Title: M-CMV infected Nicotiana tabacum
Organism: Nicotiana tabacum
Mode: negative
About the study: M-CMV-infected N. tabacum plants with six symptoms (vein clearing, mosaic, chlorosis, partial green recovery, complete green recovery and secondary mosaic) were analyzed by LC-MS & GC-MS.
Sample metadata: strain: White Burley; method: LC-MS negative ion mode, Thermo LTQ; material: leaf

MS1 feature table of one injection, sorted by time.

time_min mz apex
4.12 375.3 9.0e2
4.12 512.5 7.4e2
4.12 624.7 7.3e2
4.13 472.4 6.0e3
4.13 587.0 2.4e3
4.13 273.1 9.0e2
4.13 739.5 8.7e2
4.13 494.3 8.2e2
4.13 712.4 7.6e2
4.13 726.0 7.5e2
4.14 326.3 2.3e3
4.14 311.2 1.6e3
4.14 356.8 1.5e3
4.14 263.1 1.4e3
4.14 373.0 1.2e3
4.14 447.5 1.1e3
4.14 635.4 1.0e3
4.15 325.2 4.4e3
4.15 176.1 9.9e2
4.15 344.5 7.9e2
4.15 391.0 7.8e2
4.15 111.1 3.4e3
4.15 849.4 3.0e3
4.15 887.3 1.6e3
4.15 867.2 1.2e3
4.15 933.0 1.2e3
4.15 535.3 1.1e3
4.15 865.6 9.1e2
4.15 683.7 8.7e2
4.15 379.3 7.9e2
4.15 960.2 7.7e2
4.15 931.5 7.4e2
4.16 402.2 4.8e3
4.16 204.1 4.5e3
4.16 316.0 3.5e3
4.16 218.2 2.2e3
4.16 843.4 2.1e3
4.16 733.3 2.1e3
4.16 911.0 1.3e3
4.16 821.6 1.2e3
4.16 194.1 1.2e3
4.16 568.7 1.1e3
4.16 582.1 1.0e3
4.16 454.2 8.8e2
4.16 741.4 7.2e2
4.17 510.3 2.2e3
4.17 410.4 1.9e3
4.17 388.7 1.6e3
4.17 206.1 1.4e3
4.17 615.5 1.2e3
4.17 259.0 1.2e3
4.17 338.3 1.2e3
4.17 662.8 8.0e2
4.17 411.1 4.2e3
4.17 341.2 4.0e3
4.17 677.4 4.0e3
4.17 365.1 4.0e3
4.17 390.1 2.5e3
4.17 653.9 2.3e3
4.17 433.0 2.3e3
4.17 659.0 1.4e3
4.17 700.5 1.1e3
4.17 447.1 1.1e3
4.17 883.9 9.3e2
4.17 494.7 8.0e2
4.18 154.2 4.3e3
4.18 410.8 4.1e3
4.18 459.4 2.3e3
4.18 493.3 1.7e3
4.18 699.3 1.4e3
4.18 722.3 1.0e3
4.18 959.4 9.5e2
4.19 542.9 1.8e3
4.19 541.4 1.4e3
4.19 296.4 1.2e3
4.19 425.4 9.8e2
4.20 323.3 2.6e3
4.20 215.0 2.1e3
4.20 489.4 1.5e3
4.20 473.4 1.1e3
4.20 625.4 8.9e2
4.20 871.5 7.5e2
4.21 822.4 3.7e3
4.21 275.1 2.3e3
4.21 825.5 1.7e3
4.21 401.2 1.5e3
4.21 258.5 9.0e2
4.21 230.9 2.0e3
4.21 264.3 1.6e3
4.21 402.8 1.2e3
4.21 664.4 9.6e2
4.21 663.3 9.2e2
4.21 424.5 9.0e2
4.21 485.4 7.5e2
4.21 835.4 7.2e2
4.22 427.3 1.5e3
4.22 286.9 1.5e3
4.22 271.2 1.3e3
4.22 467.4 1.0e3
4.22 661.2 7.7e2
4.22 334.1 7.3e2
4.23 321.2 6.2e3
4.23 577.3 1.4e3
4.23 220.3 1.3e3
4.23 107.9 1.0e3
4.23 440.6 8.8e2
4.23 833.5 8.6e2
4.23 703.4 7.4e2
4.24 372.9 2.0e3
4.24 376.3 1.1e3
4.24 421.3 1.0e3
4.24 705.5 9.6e2
4.24 406.6 7.9e2
4.25 333.2 2.7e3
4.25 334.5 2.3e3
4.25 819.3 2.2e3
4.25 831.5 1.5e3
4.25 524.5 1.0e3
4.25 801.3 7.7e2
4.25 403.3 6.1e3
4.25 223.0 2.3e3
4.25 263.0 1.5e3
4.25 280.5 1.1e3
4.25 366.3 9.5e2
4.25 312.7 8.5e2
4.25 344.4 7.5e2
4.26 341.1 3.5e3
4.26 236.2 1.9e3
4.26 799.3 1.2e3
4.26 535.4 9.4e2
4.26 437.2 7.8e2
4.27 325.2 3.9e3
4.27 195.1 1.4e3
4.27 237.1 1.2e3
4.27 293.1 1.1e3
4.27 363.1 9.8e2
4.27 224.1 7.4e2
4.27 417.3 7.4e2
4.27 500.4 7.3e2
4.28 821.4 5.4e3
4.28 449.2 2.6e3
4.28 689.4 2.3e3
4.28 356.4 1.7e3
4.28 315.0 1.4e3
4.28 579.4 8.2e2
4.28 498.7 8.1e2
4.28 388.9 7.7e2
4.29 153.1 4.7e3
4.29 647.0 9.6e2
4.29 501.0 8.0e2
4.29 578.7 7.3e2
4.29 451.3 1.4e3
4.29 456.5 1.1e3
4.29 346.3 9.2e2
4.29 453.4 8.0e2
4.29 562.6 7.7e2
4.29 478.5 7.3e2
4.30 618.5 4.8e3
4.30 541.3 4.1e3
4.30 96.2 2.0e3
4.30 839.1 1.6e3
4.30 834.7 1.1e3
4.30 503.3 1.0e3
4.30 335.3 8.2e2
4.30 518.4 7.7e2
4.30 252.0 7.1e2
4.31 967.4 4.0e3
4.31 966.8 1.0e3
4.31 258.8 8.8e2
4.31 640.4 7.6e2
4.32 203.1 1.7e3
4.32 456.8 7.8e2
4.32 440.7 7.8e2
4.32 429.4 7.5e2
4.33 281.2 2.4e3
4.33 400.6 1.6e3
4.33 559.6 1.3e3
4.33 779.8 1.3e3
4.33 389.6 7.9e2
4.33 520.4 7.7e2
4.33 715.0 3.7e3
4.33 679.1 1.5e3
4.33 853.6 1.2e3
4.33 569.1 1.2e3
4.33 661.6 1.1e3
4.33 487.4 9.0e2
4.34 660.3 5.8e3
4.34 662.4 2.4e3
4.34 228.3 1.8e3
4.34 644.1 8.5e2
4.34 737.1 7.3e2
4.35 250.8 3.1e3
4.35 254.5 2.8e3
4.35 383.1 2.2e3
4.35 584.6 7.3e2
4.35 463.0 7.1e2
4.36 257.0 2.2e3
4.36 659.5 8.1e2
4.36 817.5 8.1e2
4.37 687.3 2.9e3
4.37 236.4 1.8e3
4.37 445.3 1.4e3
4.37 339.3 9.0e2
4.37 683.6 8.7e2
4.37 835.4 3.6e3
4.37 372.5 2.1e3
4.37 607.3 1.2e3
4.37 534.5 1.1e3
4.37 761.5 9.8e2
4.37 465.2 9.6e2
4.37 312.3 9.1e2
4.37 675.5 7.4e2
4.38 371.2 4.7e3
4.38 715.2 3.0e3
4.38 609.4 1.8e3
4.38 373.2 1.6e3
4.38 206.2 1.5e3
4.38 819.4 1.5e3
4.38 266.5 1.4e3
4.38 820.5 1.3e3
4.38 388.6 1.2e3
4.38 222.2 1.2e3
4.38 516.8 7.7e2
4.38 592.6 7.6e2
4.38 252.2 7.5e2
4.38 484.7 7.4e2
4.39 399.2 1.8e3
4.39 535.3 1.4e3
4.39 579.3 1.2e3
4.39 691.3 9.0e2
4.39 554.4 8.3e2
4.39 557.2 8.1e2
4.39 563.3 7.8e2
4.40 457.0 2.1e3
4.40 426.9 8.8e2
4.40 642.9 7.9e2
4.40 624.4 7.8e2
4.40 392.3 7.4e2
4.40 538.1 7.3e2
4.41 659.0 4.7e3
4.41 434.8 4.3e3
4.41 365.1 4.1e3
4.41 413.0 4.0e3
4.41 457.3 1.8e3
4.41 367.3 1.4e3
4.41 540.9 1.0e3
4.41 873.4 8.7e2
4.41 704.7 8.5e2
4.41 685.3 8.1e2
4.41 571.4 7.9e2
4.41 660.9 7.2e2
4.41 521.5 3.2e3
4.41 435.4 2.4e3
4.41 359.0 1.6e3
4.41 409.2 1.6e3
4.41 669.5 1.1e3
4.41 920.7 7.4e2
4.41 638.9 7.4e2
4.42 106.3 3.8e3
4.42 847.4 3.5e3
4.42 671.6 2.5e3
4.42 863.6 1.7e3
4.42 862.9 1.2e3
4.42 591.3 1.0e3
4.42 849.5 8.5e2
4.42 931.5 8.5e2
4.42 319.5 8.3e2
4.42 689.6 8.1e2
4.42 967.6 7.8e2
4.42 968.7 7.7e2
4.42 340.4 7.7e2
4.42 361.2 7.6e2
4.43 250.3 1.8e3
4.43 618.5 1.7e3
4.43 425.3 1.5e3
4.43 841.5 1.2e3
4.43 885.6 1.1e3
4.43 315.3 1.1e3
4.43 469.1 1.0e3
4.43 308.9 9.5e2
4.43 583.6 8.1e2
4.43 879.0 7.9e2
4.43 969.8 7.9e2
4.44 645.2 2.6e3
4.44 799.4 1.0e3
4.44 918.2 8.0e2
4.44 632.7 7.8e2
4.45 327.3 5.4e3
4.45 715.2 4.4e3
4.45 517.4 1.7e3
4.45 204.5 1.5e3
4.45 531.4 1.4e3
4.45 232.1 1.1e3
4.45 282.6 9.3e2
4.45 568.9 3.9e3
4.45 120.1 1.4e3
4.45 454.4 1.2e3
4.45 532.3 8.0e2
4.45 678.6 8.0e2
4.45 475.4 7.5e2
4.46 353.2 6.2e3
4.46 111.0 2.3e3
4.46 266.9 1.6e3
4.46 362.2 1.5e3
4.46 661.5 1.2e3
4.46 301.3 1.1e3
4.46 471.4 1.0e3
4.46 660.5 9.4e2
4.46 589.2 8.5e2
4.46 725.0 8.1e2
4.46 833.9 7.8e2
4.46 543.4 7.4e2
4.47 90.1 3.0e3
4.47 754.4 8.8e2
4.47 364.5 8.8e2
4.47 259.1 7.6e2
4.47 337.2 7.6e2
4.47 487.5 7.1e2
4.48 395.3 2.2e3
4.48 673.5 7.8e2
4.48 344.3 7.4e2
4.49 493.4 1.4e3
4.49 287.0 1.3e3
4.49 415.4 1.2e3
4.49 447.2 1.1e3
4.49 308.3 1.1e3
4.49 587.0 9.5e2
4.49 286.3 9.2e2
4.49 248.1 7.6e2
4.49 390.4 7.5e2
4.49 477.2 9.1e2
4.49 370.4 8.9e2
4.49 306.4 7.4e2
4.49 462.7 7.3e2
4.50 312.6 1.7e3
4.50 573.4 1.6e3
4.50 421.2 1.4e3
4.50 449.4 1.2e3
4.50 569.3 1.0e3
4.50 808.3 9.6e2
4.50 688.0 8.2e2
4.50 370.7 7.2e2
4.51 469.4 1.5e3
4.51 328.5 1.3e3
4.51 478.5 9.8e2
4.51 705.6 9.6e2
4.51 368.5 8.3e2
4.51 577.1 7.9e2
4.52 327.3 2.9e3
4.52 409.3 2.1e3
4.52 250.3 2.1e3
4.52 546.6 1.6e3
4.52 465.3 1.5e3
4.52 537.2 1.5e3
4.52 498.7 9.7e2
4.52 375.2 9.1e2
4.52 393.1 8.6e2
4.52 733.1 8.3e2
4.52 533.0 8.2e2
4.52 252.0 7.5e2
4.52 605.3 7.3e2
4.52 707.1 7.2e2
4.53 621.4 1.3e3
4.53 410.6 1.1e3
4.53 766.7 9.2e2
4.53 517.7 7.6e2
4.54 357.4 2.2e3
4.54 285.2 1.1e3
4.54 624.7 9.2e2
4.54 280.4 8.7e2
4.54 452.6 8.6e2
4.54 378.5 7.9e2
4.54 500.7 7.8e2
4.54 264.0 7.8e2
4.54 470.6 7.8e2
4.54 567.8 7.3e2
4.54 489.2 7.3e2
4.54 206.1 1.1e3
4.54 277.3 1.0e3
4.54 333.3 9.7e2
4.54 278.7 8.8e2
4.54 602.5 7.7e2
4.54 642.7 7.7e2
4.55 307.2 1.8e3
4.55 343.3 1.6e3
4.55 334.7 1.3e3
4.55 238.5 1.3e3
4.55 263.0 1.2e3
4.55 372.2 1.0e3
4.55 321.0 8.9e2
4.55 394.8 8.6e2
4.55 969.7 8.5e2
4.56 771.3 3.5e3
4.56 519.5 2.8e3
4.56 94.2 1.7e3
4.56 555.4 1.5e3
4.56 220.2 1.1e3
4.56 361.0 1.1e3
4.56 662.5 9.1e2
4.56 258.3 9.0e2
